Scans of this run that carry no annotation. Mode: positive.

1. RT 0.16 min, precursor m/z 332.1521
105.033(70)
106.032(7)
131.088(6)
149.059(100)
149.125(9)
150.067(13)
150.973(6)
151.969(7)
179.001(5)
188.025(6)
207.093(5)
210.951(6)
211.964(11)
226.019(6)
240.950(6)
267.058(6)
290.165(5)
313.207(6)
325.090(6)

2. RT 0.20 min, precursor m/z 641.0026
163.019(17)
169.950(14)
215.020(14)
350.845(12)
351.959(16)
383.306(16)
429.842(18)
431.049(17)
443.514(14)
481.821(14)
486.363(17)
488.780(16)
501.524(13)
508.962(15)
515.098(16)
517.994(13)
518.239(12)
524.492(18)
526.882(22)
526.998(13)
537.998(13)
540.014(14)
549.813(16)
562.122(16)
602.021(100)

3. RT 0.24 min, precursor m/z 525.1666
97.027(14)
125.021(8)
145.046(14)
174.045(38)
183.050(54)
184.072(100)
192.053(24)
245.050(41)
246.055(15)
247.061(9)
255.071(39)
263.062(50)
264.072(39)
265.074(11)
273.083(22)
287.062(12)
305.069(59)
306.072(14)
336.093(25)
345.099(27)
346.101(11)
347.081(13)
354.105(58)
355.107(11)
365.087(16)
366.094(9)
383.107(12)
384.102(8)

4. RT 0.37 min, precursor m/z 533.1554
182.033(19)
191.038(46)
200.044(27)
251.061(5)
261.028(9)
263.060(32)
272.065(48)
273.068(3)
279.038(13)
281.070(29)
321.050(21)
344.086(15)
353.092(47)
362.096(100)
363.060(7)
363.097(12)
381.069(6)

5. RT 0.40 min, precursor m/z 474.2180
86.098(24)
97.031(4)
99.048(3)
109.027(4)
116.035(8)
127.037(5)
130.100(3)
132.080(5)
132.102(100)
133.062(12)
133.105(6)
134.049(5)
145.049(8)
163.060(9)
253.037(3)
365.100(3)

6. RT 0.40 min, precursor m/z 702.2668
145.050(16)
163.060(44)
164.062(3)
263.058(3)
272.064(7)
281.070(7)
325.112(16)
343.124(5)
344.087(4)
353.091(16)
362.097(100)
363.098(5)
365.106(8)

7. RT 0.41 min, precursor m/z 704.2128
145.049(6)
163.060(17)
272.066(5)
325.114(6)
353.091(8)
362.097(49)
363.098(4)
365.105(100)
366.109(7)

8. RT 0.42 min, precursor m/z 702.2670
145.049(16)
163.060(42)
263.060(3)
272.064(8)
281.070(6)
325.112(16)
343.123(4)
344.085(3)
353.092(17)
362.097(100)
363.100(7)
365.104(8)

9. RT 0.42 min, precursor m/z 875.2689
353.091(4)
362.097(100)
363.101(7)
533.154(12)
533.657(5)

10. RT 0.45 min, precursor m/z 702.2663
145.049(10)
163.060(37)
263.059(4)
272.065(10)
281.071(5)
325.113(15)
343.124(4)
353.091(14)
362.096(100)
363.100(7)
365.105(8)

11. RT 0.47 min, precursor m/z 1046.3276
163.059(4)
325.114(4)
362.097(100)
363.096(9)
365.106(13)
533.153(42)
533.656(19)
534.158(6)

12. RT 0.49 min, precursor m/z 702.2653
127.039(4)
145.050(11)
163.060(37)
263.061(4)
272.066(9)
281.071(5)
325.112(15)
343.124(4)
344.091(4)
353.090(17)
362.096(100)
363.097(8)
365.105(8)

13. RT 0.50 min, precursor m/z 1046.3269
163.060(4)
325.111(4)
343.122(3)
362.096(100)
363.100(9)
364.096(3)
365.106(12)
533.153(50)
533.657(17)
534.156(8)

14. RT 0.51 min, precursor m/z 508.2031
103.054(4)
120.080(100)
121.082(8)
131.048(5)
149.058(7)
163.056(3)
166.085(81)
167.090(11)
204.085(4)

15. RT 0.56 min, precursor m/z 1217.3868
163.059(7)
325.115(4)
343.124(5)
362.096(100)
363.100(8)
365.102(9)
366.137(4)
381.077(4)
533.155(95)
533.656(37)
534.159(16)
534.654(4)
704.208(10)
704.712(7)

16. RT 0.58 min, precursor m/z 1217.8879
325.115(4)
343.126(7)
360.147(4)
362.097(100)
363.100(9)
365.107(9)
366.138(7)
533.154(86)
533.654(33)
534.156(15)
535.149(3)
704.212(11)

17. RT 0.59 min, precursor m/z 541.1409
163.056(14)
198.972(13)
210.974(8)
216.977(8)
218.985(6)
228.977(21)
234.989(13)
250.040(6)
264.067(7)
277.000(100)
278.008(7)
278.996(12)
279.045(9)
280.992(7)
289.000(13)
295.013(24)
296.011(6)
319.013(8)
321.052(9)
337.021(28)
365.103(8)
370.090(14)
379.033(34)
380.042(7)
397.043(45)
398.044(8)
439.045(8)
456.049(9)

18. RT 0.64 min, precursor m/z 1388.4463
145.052(5)
163.059(13)
325.110(18)
326.116(5)
343.125(36)
344.126(5)
360.150(24)
361.155(5)
362.096(81)
362.146(5)
363.099(8)
365.104(57)
366.111(7)
533.154(100)
533.657(61)
534.154(24)
534.649(5)
535.164(5)
685.231(3)
704.211(30)
704.709(11)
705.212(4)
705.720(4)
707.227(6)

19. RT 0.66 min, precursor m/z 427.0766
98.974(6)
116.984(5)
152.987(6)
161.012(7)
170.995(19)
177.004(21)
185.014(6)
189.006(32)
191.023(6)
194.995(6)
195.023(11)
200.041(5)
201.007(19)
203.020(20)
207.015(6)
213.009(7)
219.018(11)
237.024(29)
240.018(5)
261.028(47)
266.009(5)
279.039(100)
280.042(19)
297.046(7)
307.033(5)
321.046(13)
362.105(7)
363.063(6)

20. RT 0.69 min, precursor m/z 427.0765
98.976(4)
128.030(5)
135.000(4)
143.002(7)
159.001(8)
161.012(6)
170.998(20)
174.054(4)
177.008(14)
182.992(5)
185.015(7)
189.004(19)
195.020(4)
201.006(9)
207.016(8)
213.012(7)
219.015(13)
220.023(5)
237.031(10)
261.027(69)
261.812(4)
262.029(7)
269.015(5)
279.039(100)
280.056(4)
297.054(8)
321.051(8)
427.076(4)

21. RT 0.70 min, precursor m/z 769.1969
261.031(14)
263.038(4)
273.044(6)
279.036(44)
280.052(6)
302.083(5)
307.032(5)
321.048(58)
322.051(7)
365.105(10)
379.048(4)
382.084(5)
393.067(7)
399.080(8)
402.991(5)
427.077(42)
428.078(10)
430.064(5)
483.102(100)
484.106(29)
484.178(5)
485.101(7)
513.114(5)
543.120(5)
603.147(34)
604.149(8)
607.134(5)
622.025(22)

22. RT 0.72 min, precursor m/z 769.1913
146.082(6)
204.086(7)
261.028(24)
279.036(27)
297.047(13)
321.050(42)
322.050(11)
339.049(7)
362.109(6)
365.104(10)
371.817(6)
378.006(7)
393.049(6)
393.075(7)
427.073(37)
428.086(12)
469.023(6)
483.099(100)
484.104(12)
485.101(8)
487.096(7)
493.105(6)
494.079(6)
513.108(7)
601.107(7)
603.146(26)
604.154(13)
622.033(23)

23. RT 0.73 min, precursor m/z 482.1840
116.965(7)
139.018(5)
140.067(100)
162.984(6)
182.031(6)
205.032(13)
206.986(6)
209.053(8)
210.043(5)
213.010(5)
220.118(5)
243.044(7)
244.069(5)
245.052(8)
261.032(15)
262.028(6)
279.040(7)
283.056(6)
283.980(6)
337.099(8)
359.002(6)

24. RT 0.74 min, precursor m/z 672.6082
85.029(5)
145.013(3)
145.051(4)
163.063(3)
182.034(6)
191.041(29)
193.032(6)
200.042(11)
263.058(10)
272.064(45)
273.066(5)
279.038(10)
281.069(15)
321.050(12)
332.098(3)
344.083(10)
345.050(4)
353.090(25)
362.097(100)
363.106(6)
365.102(4)
393.070(4)
483.102(3)
622.026(8)

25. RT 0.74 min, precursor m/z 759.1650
261.025(25)
277.091(5)
279.037(44)
280.045(9)
290.048(6)
291.028(6)
321.052(67)
324.025(6)
331.006(5)
365.106(8)
390.989(6)
393.070(24)
398.040(5)
417.050(30)
419.044(6)
435.058(54)
435.105(5)
436.070(17)
437.060(17)
483.102(100)
484.117(7)
492.020(6)
528.534(5)
603.145(47)
603.196(10)
604.144(11)
722.935(6)
723.170(6)

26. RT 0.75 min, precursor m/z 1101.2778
321.051(9)
353.091(7)
365.104(21)
397.099(6)
417.043(30)
419.046(11)
435.054(32)
435.101(6)
468.558(7)
483.103(55)
484.107(8)
487.105(8)
518.038(6)
543.118(7)
552.128(12)
599.009(7)
603.138(100)
604.158(11)
605.149(16)
663.170(6)
676.530(9)
723.186(31)
724.192(7)
750.095(7)
759.161(57)
760.182(12)
761.174(20)
831.574(7)

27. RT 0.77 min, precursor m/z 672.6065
127.045(5)
157.014(4)
182.035(11)
183.034(4)
191.038(12)
193.033(5)
200.043(17)
219.021(4)
243.063(4)
254.056(4)
263.059(20)
272.065(34)
279.039(10)
281.072(13)
282.073(4)
293.071(5)
321.049(18)
323.079(6)
344.085(10)
346.083(4)
353.090(41)
354.095(5)
362.097(100)
363.092(13)
379.036(4)
483.102(4)
484.099(4)
622.038(13)

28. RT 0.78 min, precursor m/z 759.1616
252.002(8)
261.029(68)
262.035(9)
279.037(57)
280.040(10)
321.051(61)
337.097(7)
341.026(8)
358.995(7)
362.096(12)
363.024(7)
365.110(7)
393.061(8)
400.057(6)
417.045(40)
419.036(16)
435.056(67)
436.065(13)
437.063(19)
441.091(12)
445.230(11)
483.106(100)
484.104(20)
485.103(9)
543.120(6)
592.292(8)
603.147(47)
604.151(21)

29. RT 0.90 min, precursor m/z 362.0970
97.028(43)
98.977(24)
119.018(16)
121.024(21)
125.998(15)
127.040(29)
128.037(16)
140.023(18)
150.968(17)
162.036(22)
163.063(35)
164.063(18)
165.054(15)
167.020(21)
182.035(100)
189.010(20)
191.039(70)
200.042(42)
213.003(31)
219.017(27)
237.022(19)
261.026(97)
262.023(19)
263.057(15)
272.067(34)
279.041(95)
307.965(18)
347.101(46)

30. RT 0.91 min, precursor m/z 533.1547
143.004(11)
182.036(19)
190.024(7)
191.037(40)
192.039(11)
200.044(37)
201.004(6)
219.016(12)
225.076(7)
227.051(7)
237.991(7)
239.049(6)
242.058(15)
261.027(15)
263.063(17)
272.063(73)
279.040(24)
281.089(11)
310.015(9)
319.966(8)
321.048(16)
323.085(17)
332.087(8)
344.078(19)
353.090(41)
362.094(100)
364.054(6)
380.011(6)

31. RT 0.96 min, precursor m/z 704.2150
163.058(8)
321.044(3)
325.109(3)
353.088(3)
362.096(17)
365.105(100)
366.105(10)

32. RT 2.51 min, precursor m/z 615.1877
301.076(14)
337.103(100)
338.106(25)

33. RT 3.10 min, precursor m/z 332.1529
105.034(52)
106.036(6)
149.009(6)
149.059(100)
161.952(5)
178.002(6)
179.001(6)
199.065(5)
214.043(5)
229.914(6)
233.027(9)
237.029(5)
238.932(6)
245.078(5)
252.955(6)
253.953(7)
259.961(6)
268.064(8)
278.941(8)
311.168(8)
313.207(11)
327.257(5)

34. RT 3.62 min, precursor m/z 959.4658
183.149(24)
184.151(5)
189.123(7)
211.143(19)
212.145(3)
286.175(100)
287.177(17)
385.242(4)
787.880(5)
825.878(5)
830.128(4)
858.406(5)
858.915(5)
859.159(5)
859.389(3)
888.417(3)

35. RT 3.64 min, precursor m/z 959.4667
171.109(4)
183.147(20)
189.124(10)
211.145(16)
286.175(100)
287.179(9)
337.100(4)
385.244(7)
858.656(5)

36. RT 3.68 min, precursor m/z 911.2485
86.097(5)
120.080(23)
183.150(26)
184.155(4)
185.164(3)
211.145(13)
212.150(3)
219.110(3)
233.163(24)
234.166(5)
240.137(3)
261.157(8)
286.176(100)
287.176(16)
385.242(9)
461.241(4)
622.026(4)
686.406(4)
717.738(4)

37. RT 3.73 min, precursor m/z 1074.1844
86.095(6)
132.987(5)
183.149(16)
184.149(5)
197.133(5)
211.141(9)
284.169(6)
286.176(100)
287.180(21)
302.206(5)
385.239(12)
401.238(5)
813.360(5)
845.751(5)
846.806(5)
876.071(5)
890.647(5)
902.403(5)
940.102(6)
940.438(5)
973.454(6)
978.788(7)
979.106(9)
979.171(8)
995.911(5)
1010.504(5)
1045.566(7)
1056.430(5)

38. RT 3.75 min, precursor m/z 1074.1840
83.020(4)
86.095(5)
156.987(4)
171.077(5)
183.153(18)
211.145(33)
212.148(10)
276.112(7)
286.176(100)
287.177(36)
337.106(5)
354.214(5)
402.239(5)
614.755(5)
670.399(5)
686.403(5)
722.690(4)
812.346(9)
821.623(4)
861.801(4)
866.920(6)
904.379(5)
940.088(5)
940.439(8)
951.709(5)
979.174(4)
980.134(5)
1062.829(4)

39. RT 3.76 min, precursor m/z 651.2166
149.011(5)
178.872(5)
226.969(5)
252.101(5)
261.022(5)
265.876(6)
282.101(7)
327.067(5)
327.252(6)
337.105(100)
337.175(12)
338.108(25)
367.027(6)
399.005(6)
414.846(4)
420.414(5)
425.157(4)
442.215(4)
446.003(7)
459.955(6)
495.795(6)
499.914(5)
510.896(5)
522.122(6)
524.932(6)
536.055(5)
602.028(8)
622.031(15)

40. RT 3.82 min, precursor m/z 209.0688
92.900(6)
93.073(6)
105.036(5)
108.911(8)
135.945(8)
137.005(5)
149.986(8)
155.035(11)
156.032(6)
164.039(6)
173.052(23)
179.086(6)
181.035(6)
191.060(38)
191.107(6)
192.064(9)
209.070(100)

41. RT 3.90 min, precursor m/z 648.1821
333.063(67)
334.064(18)
335.063(4)
337.104(100)
338.109(15)
339.106(3)
497.030(4)
602.014(4)

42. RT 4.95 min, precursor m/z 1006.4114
110.071(23)
115.083(18)
169.095(23)
169.133(20)
183.148(75)
184.159(22)
198.123(26)
211.143(58)
226.119(100)
227.124(16)
233.129(17)
310.211(16)
311.206(21)
323.170(29)
326.172(16)
327.166(21)
339.209(24)
340.165(20)
354.175(38)
436.260(16)
453.252(26)
480.312(17)
493.270(17)
550.326(20)
578.306(22)
620.303(16)
624.376(19)
721.413(19)

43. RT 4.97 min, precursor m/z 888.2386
115.085(19)
129.101(19)
136.077(21)
169.134(14)
183.148(44)
197.128(14)
198.123(36)
211.144(59)
217.135(14)
226.117(100)
227.116(16)
233.127(14)
282.182(15)
318.144(18)
327.167(19)
339.204(16)
340.162(14)
354.177(21)
410.240(16)
436.254(27)
465.205(15)
500.287(15)
507.228(16)
511.293(18)
578.288(16)
598.302(15)
624.368(15)
716.354(14)

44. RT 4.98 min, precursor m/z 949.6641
110.073(19)
120.082(28)
159.087(20)
169.096(18)
183.149(57)
197.127(18)
198.121(25)
204.088(19)
211.143(52)
217.134(28)
226.119(100)
226.155(18)
233.125(27)
257.128(22)
323.167(33)
324.230(19)
325.185(20)
340.175(20)
354.178(40)
358.176(21)
366.137(18)
367.231(21)
422.236(19)
436.258(36)
453.242(20)
507.224(18)
624.380(18)
677.401(20)

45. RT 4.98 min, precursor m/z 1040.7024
115.084(13)
120.081(14)
136.076(17)
169.096(15)
169.135(14)
183.148(40)
197.128(11)
198.125(20)
211.145(40)
217.135(11)
226.118(100)
245.130(19)
268.162(14)
282.183(13)
323.171(24)
340.168(13)
344.197(14)
354.175(13)
367.229(14)
410.237(15)
436.256(22)
453.244(20)
465.213(11)
473.240(13)
480.317(13)
578.296(20)
629.326(14)
698.361(12)

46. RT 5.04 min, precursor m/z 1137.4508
169.095(34)
169.133(21)
183.149(76)
198.125(33)
211.144(32)
226.118(100)
226.153(24)
227.102(22)
233.132(22)
245.126(24)
323.168(25)
324.234(21)
339.199(27)
340.158(23)
354.180(22)
367.233(25)
368.238(29)
410.240(21)
425.253(20)
436.252(48)
453.245(41)
473.235(21)
511.282(27)
550.324(20)
598.301(24)
606.377(24)
629.324(25)
1059.619(26)

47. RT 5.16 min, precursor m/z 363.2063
163.073(3)
183.070(11)
201.076(15)
219.088(22)
237.101(100)
238.107(6)
255.111(12)

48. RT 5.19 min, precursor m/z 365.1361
183.066(5)
201.079(13)
202.084(4)
219.092(26)
237.098(100)
238.105(15)
239.105(3)
243.988(4)
245.116(4)
249.941(4)
255.111(16)
257.054(3)
301.058(3)
331.222(3)

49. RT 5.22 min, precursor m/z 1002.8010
101.072(29)
115.086(26)
181.095(16)
183.149(43)
198.122(18)
211.146(42)
226.119(100)
226.155(16)
243.141(17)
245.126(15)
268.129(40)
268.167(20)
286.138(26)
305.165(16)
323.171(30)
326.219(14)
327.170(24)
340.168(17)
340.218(17)
354.169(14)
381.208(26)
408.261(16)
436.251(33)
453.241(27)
454.242(17)
480.314(14)
507.223(14)
888.477(15)

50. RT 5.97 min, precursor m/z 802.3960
113.967(6)
134.059(13)
140.067(11)
153.079(6)
220.035(19)
250.049(8)
254.053(6)
294.079(7)
337.272(100)
338.282(26)
436.945(7)
446.919(7)
499.751(8)
509.281(7)
538.295(19)
556.302(54)
556.371(7)
557.310(24)
558.299(7)
570.913(6)
577.035(7)
586.317(12)
589.339(7)
604.323(9)
622.044(6)
641.967(7)
767.375(7)
802.398(15)

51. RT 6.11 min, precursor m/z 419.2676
211.100(11)
229.113(19)
247.121(52)
248.123(4)
265.131(100)
266.135(10)
283.142(13)
419.268(4)

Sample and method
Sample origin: Homo sapiens
Acquired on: maXis
Clinical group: healthy
Method: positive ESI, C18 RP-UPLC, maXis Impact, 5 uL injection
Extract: methanol-water (4:1)
Material: breast milk
